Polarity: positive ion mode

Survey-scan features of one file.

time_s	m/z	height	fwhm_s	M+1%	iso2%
233	722.409	2.0e4	2	-	-
233	716.779	1.9e4	2	-	-
233	709.125	1.7e4	2	-	-
233	558.676	1.6e4	2	-	-
233	437.248	1.4e4	2	-	-
233	528.554	1.4e4	2	-	-
234	717.092	1.2e5	2	112	-
234	543.817	7.9e4	2	-	-
234	543.562	7.3e4	2	69	-
234	556.578	6.1e4	2	-	-
234	527.573	4.8e4	2	-	-
234	715.126	3.1e4	2	-	-
234	709.751	2.7e4	2	96	-
234	522.818	2.3e4	2	-	-
234	696.752	1.8e4	1	93	-
234	719.724	1.7e4	2	-	-
234	544.313	1.7e4	2	-	-
234	724.063	1.6e4	2	51	-
234	538.811	1.6e4	2	99	-
234	272.933	1.0e4	10	-	-
234	634.892	8.7e3	4	-	-
234	551.603	1.4e5	2	-	-
234	567.833	7.0e4	2	67	-
234	553.070	6.9e4	2	-	-
234	538.078	6.9e4	2	88	-
234	722.779	6.8e4	2	30	-
234	723.449	6.0e4	5	-	-
234	547.563	4.3e4	3	-	-
234	724.423	3.7e4	3	73	-
234	545.317	2.6e4	2	-	-
234	571.701	2.4e4	2	90	-
234	711.775	2.1e4	2	-	-
234	548.819	2.0e4	2	-	-
234	738.731	2.0e4	2	-	-
234	736.430	1.7e4	5	-	-
234	539.564	1.6e4	2	-	-
234	969.515	1.2e4	2	-	-
234	969.718	1.0e4	2	-	-
234	552.844	1.4e5	2	-	-
234	731.762	1.2e5	2	109	-
234	733.414	9.6e4	2	108	-
234	554.572	8.7e4	3	51	-
234	551.833	7.7e4	1	-	-
234	547.344	5.6e4	2	-	-
234	534.077	3.8e4	2	-	-
234	568.086	3.8e4	1	-	-
234	545.067	3.7e4	3	-	-
234	554.322	3.3e4	2	-	-
234	533.824	2.9e4	1	105	-
234	735.432	2.2e4	2	109	-
234	739.081	2.2e4	3	-	-
234	737.082	1.9e4	2	-	-
234	711.428	1.7e4	2	46	-
234	549.817	1.5e4	2	102	-
234	446.055	1.5e4	1	-	-
234	807.927	1.4e4	2	88	-
234	807.765	1.2e4	2	101	-
234	969.321	1.2e4	3	-	-
234	969.116	1.2e4	2	-	-
234	451.657	1.1e4	2	-	-
234	711.918	9.9e3	3	79	-
234	626.376	9.5e3	2	-	-
234	648.895	9.3e3	4	97	-
234	751.092	8.7e3	1	-	-
234	692.913	8.6e3	2	-	-
235	748.088	9.1e4	2	111	-
235	562.843	7.7e4	1	-	-
235	554.818	7.5e4	2	-	-
235	558.356	5.4e4	1	-	-
235	558.574	4.8e4	2	-	-
235	556.071	4.3e4	2	-	-
235	739.437	2.8e4	2	-	-
235	750.440	2.7e4	2	-	-
235	454.862	2.2e4	2	-	-
235	555.317	2.0e4	2	-	-
235	753.741	1.9e4	1	-	-
235	750.774	1.7e4	1	-	-
235	550.569	1.5e4	2	-	-
235	549.338	1.1e5	1	-	-
235	746.440	1.0e5	2	114	-
235	578.590	7.6e4	3	-	-
235	564.076	7.4e4	2	-	-
235	549.587	6.0e4	2	-	-
235	737.453	4.9e4	2	147	-
235	544.829	3.6e4	2	-	-
235	738.140	3.2e4	2	-	-
235	566.326	2.2e4	2	-	-
235	559.820	1.9e4	2	-	-
235	455.062	1.8e4	2	-	-
235	583.090	1.5e4	3	-	-
235	453.875	1.3e4	2	-	-
235	454.077	1.3e4	2	-	-
235	670.908	9.9e3	3	-	-
235	239.966	9.8e3	53	-	-
235	656.903	9.6e3	3	-	-
235	560.340	1.1e5	3	-	-
235	565.828	9.4e4	2	-	-
235	565.578	9.1e4	2	58	-
235	762.764	8.2e4	2	124	-
235	576.099	8.0e4	2	-	-
235	567.074	5.1e4	1	-	-
235	579.338	4.4e4	2	-	-
235	567.330	3.7e4	2	-	-
235	759.154	3.2e4	2	-	-
235	570.598	2.9e4	2	-	-
235	560.825	2.4e4	3	71	-
235	754.095	1.9e4	2	-	-
235	766.432	1.6e4	1	-	-
235	753.150	1.6e4	2	-	-
235	594.098	1.5e4	3	-	-
235	456.269	1.5e4	2	-	-
235	463.084	1.4e4	2	-	-
235	689.378	9.6e3	2	-	-
236	761.116	9.6e4	2	24	-
236	589.848	7.9e4	2	70	-
236	560.593	7.2e4	2	-	-
236	575.085	7.2e4	2	-	-
236	569.357	7.0e4	2	-	-
236	761.784	6.4e4	3	-	-
236	590.095	4.4e4	2	-	-
236	569.575	4.1e4	3	-	-
236	752.124	3.5e4	2	161	-
236	565.326	3.1e4	3	-	-
236	459.478	2.3e4	2	-	-
236	760.805	2.2e4	2	-	-
236	462.883	1.9e4	2	-	-
236	768.085	1.7e4	2	-	-
236	459.682	1.7e4	2	-	-
236	561.572	1.4e4	2	-	-
236	576.586	1.2e5	2	62	-
236	576.837	1.0e5	3	-	-
236	578.085	6.6e4	1	-	-
236	576.335	3.8e4	3	-	-
236	581.589	3.3e4	2	-	-
236	471.687	3.1e4	2	-	-
236	577.335	2.9e4	2	-	-
236	571.832	2.7e4	3	79	-
236	469.482	2.3e4	2	-	-
236	572.584	2.1e4	2	-	-
236	468.082	2.0e4	2	-	-
236	781.109	1.8e4	1	-	-
236	780.456	1.5e4	3	-	-
236	309.193	1.3e4	4	-	-
236	755.941	9.2e3	2	-	-
236	399.771	9.1e3	9	-	-
236	587.590	1.0e5	2	61	-
236	775.786	8.5e4	2	115	-
236	571.605	8.1e4	1	-	-
236	600.852	7.7e4	2	71	-
236	777.436	7.6e4	2	101	-
236	567.094	5.7e4	2	-	-
236	580.587	5.0e4	3	-	-
236	472.677	4.4e4	2	-	-
236	766.808	3.8e4	2	53	-
236	472.472	3.6e4	2	-	-
236	471.486	2.7e4	3	-	-
236	776.788	2.2e4	2	-	-
236	783.106	2.0e4	2	-	-
236	780.112	1.9e4	2	-	-
236	301.073	1.5e4	2	-	-
236	255.945	1.4e4	8	-	-
236	587.843	1.2e5	2	-	-
236	788.168	9.9e4	2	-	-
236	591.371	8.6e4	2	-	-
236	591.591	5.5e4	3	-	-
236	477.091	5.5e4	2	-	-
236	589.342	5.3e4	2	-	-
236	781.816	5.0e4	3	-	-
236	587.342	4.0e4	2	-	-
236	592.595	3.6e4	2	-	-
236	588.339	2.7e4	2	-	-
236	480.900	2.7e4	2	-	-
236	473.879	2.6e4	2	-	-
236	582.838	2.6e4	3	88	-
236	782.166	2.6e4	2	-	-
236	473.469	2.3e4	2	-	-
236	615.727	1.9e4	2	-	-
236	760.581	1.7e4	16	-	-
236	470.272	1.5e4	1	-	-
237	582.606	9.2e4	2	-	-
237	790.464	8.1e4	2	105	-
237	589.093	7.7e4	2	-	-
237	600.094	7.2e4	1	112	-
237	792.114	6.8e4	2	108	-
237	481.481	6.7e4	2	-	-
237	480.494	6.5e4	2	-	-
237	481.275	5.4e4	2	-	-
237	480.695	5.1e4	2	-	-
237	477.297	5.1e4	2	-	-
237	478.076	3.9e4	2	-	-
237	791.464	3.1e4	2	-	-
237	477.494	3.0e4	2	-	-
237	477.876	2.3e4	1	-	-
237	583.589	1.8e4	2	-	-
237	797.767	1.8e4	2	-	-
237	476.304	1.6e4	1	-	-
237	598.848	1.2e5	2	-	-
237	598.598	1.1e5	2	68	-
237	489.506	1.0e5	2	-	-
237	489.299	1.0e5	2	-	-
237	489.705	6.3e4	2	-	-
237	602.599	5.6e4	3	-	-
237	612.355	5.4e4	2	-	-
237	486.885	5.2e4	2	-	-
237	598.347	4.9e4	2	-	-
237	482.479	4.8e4	2	-	-
237	807.455	4.3e4	2	-	-
237	480.288	3.5e4	3	-	-
237	599.349	3.3e4	2	-	-
237	482.280	3.2e4	2	-	-
237	796.832	3.1e4	2	-	-
237	603.618	3.0e4	1	-	-
237	594.595	2.9e4	2	-	-
237	489.905	2.4e4	1	-	-
237	609.856	1.2e5	2	-	-
237	593.614	9.9e4	2	-	-
237	490.295	9.5e4	2	-	-
237	611.104	9.5e4	2	91	-
237	609.121	9.5e4	2	-	-
237	485.900	8.9e4	2	-	-
237	486.099	8.8e4	2	-	-
237	622.866	8.0e4	2	83	-
237	807.126	7.6e4	2	-	-
237	805.140	7.6e4	2	106	-
237	602.381	7.5e4	1	-	-
237	490.082	5.9e4	2	-	-
237	623.118	5.5e4	2	-	-
237	497.324	5.3e4	2	-	-
237	599.843	4.9e4	2	108	-
237	609.355	4.9e4	2	-	-
237	485.113	4.9e4	2	-	-
237	489.090	4.7e4	1	-	-
237	491.083	4.6e4	2	-	-
237	486.300	4.1e4	2	-	-
237	491.688	3.6e4	2	-	-
237	610.355	3.3e4	2	-	-
237	593.847	3.2e4	3	86	-
237	486.679	3.1e4	2	-	-
237	488.312	2.7e4	2	-	-
237	487.879	2.4e4	2	-	-
237	490.886	2.3e4	2	-	-
237	491.885	2.1e4	1	-	-
237	824.139	2.0e4	2	-	-
237	804.834	1.9e4	2	-	-
238	609.606	1.1e5	2	60	-
238	494.909	1.1e5	2	-	-
238	498.512	1.1e5	2	-	-
238	499.506	7.4e4	1	51	-
238	819.817	6.7e4	2	-	-
238	495.104	6.2e4	2	-	-
238	613.604	6.2e4	3	-	-
238	487.101	5.8e4	2	-	-
238	493.916	5.7e4	2	-	-
238	821.790	4.9e4	1	-	-
238	822.136	4.6e4	2	-	-
238	819.494	3.7e4	1	-	-
238	494.117	3.6e4	2	-	-
238	498.712	3.4e4	1	-	-
238	811.185	3.3e4	2	-	-
238	494.486	3.2e4	2	-	-
238	605.602	2.8e4	1	-	-
238	605.350	2.4e4	2	-	-
238	620.613	1.4e5	2	53	-
238	499.104	1.2e5	2	-	-
238	494.700	1.0e5	2	-	-
238	620.115	8.0e4	2	-	-
238	633.872	8.0e4	2	59	-
238	613.386	7.7e4	1	-	-
238	633.620	7.4e4	3	54	-
238	600.117	7.3e4	1	-	-
238	498.886	6.4e4	2	-	-
238	506.326	6.3e4	2	-	-
238	819.159	5.9e4	2	-	-
238	491.494	5.5e4	3	-	-
238	620.364	5.0e4	2	-	-
238	499.889	4.4e4	2	-	-
238	493.716	4.1e4	2	-	-
238	496.685	2.6e4	2	-	-
238	826.181	2.5e4	2	-	-
238	500.688	2.2e4	1	-	-
238	625.380	1.4e5	1	-	-
238	503.712	1.4e5	2	-	-
238	620.864	1.4e5	3	-	-
238	507.316	1.3e5	2	-	-
238	503.511	1.3e5	1	-	-
238	508.314	1.0e5	2	-	-
238	631.133	1.0e5	1	-	-
238	624.392	8.8e4	2	-	-
238	503.912	8.5e4	2	-	-
238	505.925	8.3e4	2	-	-
238	622.364	7.7e4	2	-	-
238	507.691	7.7e4	2	-	-
238	630.116	7.7e4	2	-	-
238	497.901	6.8e4	3	-	-
238	624.615	6.6e4	3	-	-
238	610.860	6.2e4	1	-	-
238	502.521	5.9e4	2	-	-
238	502.922	5.1e4	1	-	-
238	507.516	4.7e4	2	-	-
238	625.614	4.3e4	2	-	-
238	504.289	4.2e4	2	-	-
238	836.138	4.2e4	2	118	-
238	835.154	4.2e4	2	-	-
238	621.363	4.1e4	2	-	-
238	825.848	4.1e4	2	-	-
238	615.860	3.4e4	3	74	-
238	496.886	2.3e4	2	-	-
239	631.617	1.5e5	2	74	-
239	615.124	1.1e5	2	-	-
239	622.112	9.6e4	2	-	-
239	508.897	9.3e4	2	-	-
239	509.098	9.2e4	2	-	-
239	504.708	9.0e4	2	-	-
239	511.725	7.8e4	2	-	-
239	644.628	7.2e4	3	58	-
239	834.493	6.2e4	2	36	-
239	635.617	5.5e4	2	-	-
239	631.370	5.5e4	2	-	-
239	529.508	5.0e4	1	-	-
239	508.692	4.7e4	2	41	-
239	632.368	4.5e4	2	-	-
239	528.511	3.4e4	2	-	-
239	505.691	3.3e4	2	-	-
239	505.489	3.3e4	1	-	-
239	505.291	2.9e4	1	-	-
239	840.861	2.4e4	1	-	-
239	511.527	1.4e5	2	-	-
239	514.730	1.2e5	2	-	-
239	512.714	1.1e5	2	-	-
239	515.136	9.9e4	2	-	-
239	516.324	9.7e4	2	-	-
239	513.298	9.3e4	2	46	-
239	516.501	8.4e4	2	-	-
239	641.125	8.2e4	1	-	-
239	633.371	8.0e4	3	59	-
239	511.325	8.0e4	2	-	-
239	518.103	7.0e4	2	-	-
239	506.707	6.5e4	3	-	-
239	517.497	5.9e4	3	-	-
239	655.884	5.9e4	2	87	-
239	512.097	5.6e4	2	-	-
239	849.162	4.7e4	2	123	-
239	513.094	4.7e4	2	-	-
239	513.898	2.5e4	2	-	-
239	862.185	1.3e5	2	117	-
239	517.703	1.2e5	2	-	-
239	642.623	1.2e5	2	84	-
239	517.906	1.1e5	3	-	-
239	642.872	1.1e5	2	42	-
239	525.131	1.0e5	1	-	-
239	520.126	9.3e4	2	-	-
239	646.405	8.4e4	1	-	-
239	510.113	6.7e4	2	-	-
239	642.374	6.3e4	2	-	-
239	524.138	6.3e4	2	-	-
239	646.622	5.6e4	2	-	-
239	528.109	5.1e4	1	-	-
239	521.723	4.7e4	1	-	-
239	627.365	4.1e4	3	-	-
239	518.299	4.1e4	2	-	-
239	514.499	3.8e4	2	-	-
239	627.616	3.6e4	1	-	-
239	519.900	3.0e4	2	-	-
239	865.813	2.9e4	1	-	-
239	506.524	2.7e4	2	-	-
240	521.521	1.3e5	1	-	-
240	637.140	1.2e5	1	-	-
240	525.301	1.1e5	2	-	-
240	526.305	9.7e4	2	41	-
240	520.535	9.3e4	2	-	-
240	526.108	8.0e4	2	-	-
240	652.130	7.7e4	1	-	-
240	520.901	6.4e4	2	-	-
240	509.915	5.1e4	1	-	-
240	864.170	5.1e4	2	-	-
240	521.901	5.0e4	2	52	-
240	647.628	4.9e4	1	-	-
240	522.706	4.6e4	2	-	-
240	863.847	4.5e4	2	-	-
240	638.371	4.1e4	2	-	-
240	653.881	1.3e5	2	44	-
240	534.112	1.3e5	2	-	-
240	653.630	1.3e5	2	64	-
240	526.505	1.2e5	3	-	-
240	661.914	1.2e5	1	-	-
240	876.861	1.2e5	2	138	-
240	515.516	1.1e5	3	-	-
240	529.709	1.1e5	2	-	-
240	655.133	8.7e4	2	-	-
240	530.708	6.9e4	2	-	-
240	547.116	6.8e4	1	-	-
240	666.641	6.5e4	2	-	-
240	657.632	5.9e4	2	67	-
240	655.381	5.6e4	2	-	-
240	653.380	5.5e4	2	-	-
240	527.106	5.1e4	1	-	-
240	523.305	4.9e4	2	-	-
240	537.314	4.7e4	3	-	-
240	523.101	4.4e4	2	-	-
240	542.739	1.3e5	2	-	-
